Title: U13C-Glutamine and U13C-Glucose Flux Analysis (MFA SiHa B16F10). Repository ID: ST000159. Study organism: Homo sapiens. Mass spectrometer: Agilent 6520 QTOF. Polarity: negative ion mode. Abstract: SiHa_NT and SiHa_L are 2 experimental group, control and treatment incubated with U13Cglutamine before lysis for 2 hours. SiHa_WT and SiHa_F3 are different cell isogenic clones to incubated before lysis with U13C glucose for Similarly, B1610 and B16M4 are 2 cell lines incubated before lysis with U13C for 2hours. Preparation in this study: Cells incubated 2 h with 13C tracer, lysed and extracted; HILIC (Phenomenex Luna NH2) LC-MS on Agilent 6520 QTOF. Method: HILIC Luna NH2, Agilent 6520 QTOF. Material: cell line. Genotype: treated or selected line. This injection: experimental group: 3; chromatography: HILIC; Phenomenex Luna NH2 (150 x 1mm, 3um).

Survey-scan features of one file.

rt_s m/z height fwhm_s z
191 769.504 6.0e3 36 1
191 567.197 4.6e3 39 -
192 339.199 7.8e3 16 -
192 436.283 7.4e3 19 -
192 717.470 5.3e3 26 1
193 822.535 4.8e3 22 -
194 452.278 7.8e3 18 1
195 745.502 8.9e4 21 1
195 325.184 1.5e4 16 1
196 771.518 4.8e4 20 1
198 797.533 2.1e4 21 1
198 759.521 1.4e4 22 -
200 311.168 1.2e4 17 1
201 760.519 7.5e3 32 -
202 736.511 9.4e3 59 1
202 305.010 5.9e3 49 -
202 823.545 3.9e3 25 -
203 785.541 4.2e3 23 -
203 287.000 3.8e3 47 -
204 297.153 4.3e3 18 -
207 781.558 4.1e3 48 1
208 773.534 3.5e5 22 1
209 751.527 9.5e3 51 -
210 719.486 2.2e4 34 -
210 762.536 1.9e4 33 -
210 721.498 6.7e3 35 1
210 778.552 4.7e3 106 -
211 209.084 9.3e3 18 1
212 725.507 4.2e3 26 1
213 799.548 2.7e4 25 1
213 763.542 1.0e4 38 -
213 720.489 9.4e3 33 -
213 764.531 5.5e3 36 -
214 761.564 1.3e4 42 -
214 327.235 6.1e3 17 1
216 100.031 4.7e3 85 -
216 733.506 4.3e3 38 -
216 765.533 3.9e3 29 -
217 789.549 7.3e3 33 -
218 309.279 4.3e3 19 -
